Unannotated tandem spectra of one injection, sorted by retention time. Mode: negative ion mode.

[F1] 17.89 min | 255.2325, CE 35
mz,intensity
255.2327,100
242.9228,2
241.9229,4
241.9102,1
228.9440,1
228.9326,2
214.9330,1
192.9502,1
172.9758,2
166.9321,1
148.9607,2
136.9391,1
119.1507,1
96.9524,1
76.9901,1
74.9926,3

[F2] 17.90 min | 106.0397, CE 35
mz,intensity
106.0398,100
83.9771,1
65.0132,14
64.0180,11

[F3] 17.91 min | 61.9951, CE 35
mz,intensity
61.9952,37
61.9871,100
60.9919,1

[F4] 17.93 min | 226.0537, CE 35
mz,intensity
226.0538,62
217.9929,3
217.9796,6
212.9446,2
199.0623,3
156.0115,100
141.0005,27
93.0333,5
92.0492,9
74.9925,7
63.9611,4
61.9871,3
57.0333,97

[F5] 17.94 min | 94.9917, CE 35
mz,intensity
94.9917,23
76.9687,100

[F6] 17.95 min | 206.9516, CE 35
mz,intensity
206.9518,100
148.9608,1
132.9833,7
74.9925,1

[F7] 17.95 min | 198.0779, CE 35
mz,intensity
198.0780,44
172.9758,100
171.0667,83
157.0512,20
156.0559,36
151.8801,11
144.0557,17
134.9206,12
133.0505,12
132.9831,83
132.0555,12
130.0399,30
126.9717,11
106.0401,20
105.0446,16
93.0334,11
80.9154,13
78.9581,11
78.9176,17
75.9485,11
74.9925,60
65.0133,32
57.0067,9

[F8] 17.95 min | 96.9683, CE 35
mz,intensity
80.9155,3
79.9561,12
78.9578,100

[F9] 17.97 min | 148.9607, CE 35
mz,intensity
148.9609,100
106.0397,2
75.9933,2
74.9926,61

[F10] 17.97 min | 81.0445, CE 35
mz,intensity
81.0445,100
79.1125,1
78.9579,1
65.0133,17
64.0180,5

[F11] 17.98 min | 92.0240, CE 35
mz,intensity
92.0241,69
75.9891,3
65.0133,100
51.0057,2
50.0024,5

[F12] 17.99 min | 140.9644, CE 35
mz,intensity
74.9925,100
63.9612,5

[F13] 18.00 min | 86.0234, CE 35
mz,intensity
86.0235,100
80.6794,7
75.6446,6
72.3929,6
69.8772,6
66.5023,7
66.4846,6
66.4173,7
60.4584,6
53.4892,6
52.6109,6
52.1620,7
51.0782,5

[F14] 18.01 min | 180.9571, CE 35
mz,intensity
180.9571,5
158.9752,14
140.9646,45
74.9925,100

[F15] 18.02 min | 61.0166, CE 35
mz,intensity
60.9919,100

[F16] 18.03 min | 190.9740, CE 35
mz,intensity
190.9741,100
176.9380,1
164.9385,11
150.9585,5
148.9607,1
134.9806,1
132.9833,2
111.0075,1
108.0555,1
90.9701,4
76.9900,1
74.9924,1

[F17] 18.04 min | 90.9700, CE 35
mz,intensity
90.9701,100
83.0068,1
82.9122,1
74.9895,10
64.0180,1
59.9660,1
50.0023,2

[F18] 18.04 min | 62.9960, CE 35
mz,intensity
62.9961,100
60.9918,1

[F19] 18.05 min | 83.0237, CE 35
mz,intensity
83.0238,100
68.0004,1
65.0133,2

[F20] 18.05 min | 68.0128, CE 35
mz,intensity
68.0129,100
65.9972,2
50.0024,35

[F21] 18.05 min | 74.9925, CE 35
mz,intensity
74.9925,100

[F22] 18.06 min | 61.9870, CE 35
mz,intensity
61.9952,37
61.9871,100
60.9919,1

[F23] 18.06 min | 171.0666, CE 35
mz,intensity
154.9587,14
154.9464,10
146.0713,2
146.0348,4
133.9838,3
132.9832,100
132.0556,9
119.0237,3
106.0396,2
91.0288,2
90.9700,21
74.9925,45
67.0288,2
65.0132,4

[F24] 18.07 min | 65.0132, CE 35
mz,intensity
65.0133,100
64.9690,1
64.0055,2

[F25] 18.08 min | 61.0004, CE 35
mz,intensity
60.9918,100

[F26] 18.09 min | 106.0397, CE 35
mz,intensity
106.0398,100
98.0530,1
66.0473,1
65.0133,14
64.0180,11

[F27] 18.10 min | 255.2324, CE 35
mz,intensity
255.2327,100
250.9385,1
242.9211,1
241.9346,1
241.9226,3
241.9112,1
229.9311,1
228.9447,1
228.9326,1
224.9599,1
218.8794,1
218.8670,1
215.9431,1
214.9329,1
188.9534,1
172.9760,1
148.9608,1
132.9833,1
121.9711,1
86.9468,1
79.0801,1
78.9576,1
76.9900,1
75.0389,1
74.9926,4

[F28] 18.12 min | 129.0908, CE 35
mz,intensity
129.0910,100
126.8760,23
66.0099,20
63.9668,27
63.9394,24

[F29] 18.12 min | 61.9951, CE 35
mz,intensity
61.9952,37
61.9871,100
60.9919,1

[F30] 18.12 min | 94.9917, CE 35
mz,intensity
94.9918,26
76.9688,100

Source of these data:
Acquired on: Q Exactive
Study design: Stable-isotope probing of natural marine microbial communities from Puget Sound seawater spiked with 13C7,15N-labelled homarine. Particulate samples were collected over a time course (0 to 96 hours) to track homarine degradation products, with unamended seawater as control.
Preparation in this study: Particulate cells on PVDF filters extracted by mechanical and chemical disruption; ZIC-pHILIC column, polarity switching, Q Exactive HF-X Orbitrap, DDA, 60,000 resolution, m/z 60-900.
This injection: material: marine particulate matter on filter; latitude and longitude as deposited: 48.15 N, 123.01 W; method: HILIC negative mode DDA; time: 96 hours; dose: 90 nM; treatment: 13C7,15N-labelled homarine; setting: Puget Sound seawater, 8 m depth, summer
Title: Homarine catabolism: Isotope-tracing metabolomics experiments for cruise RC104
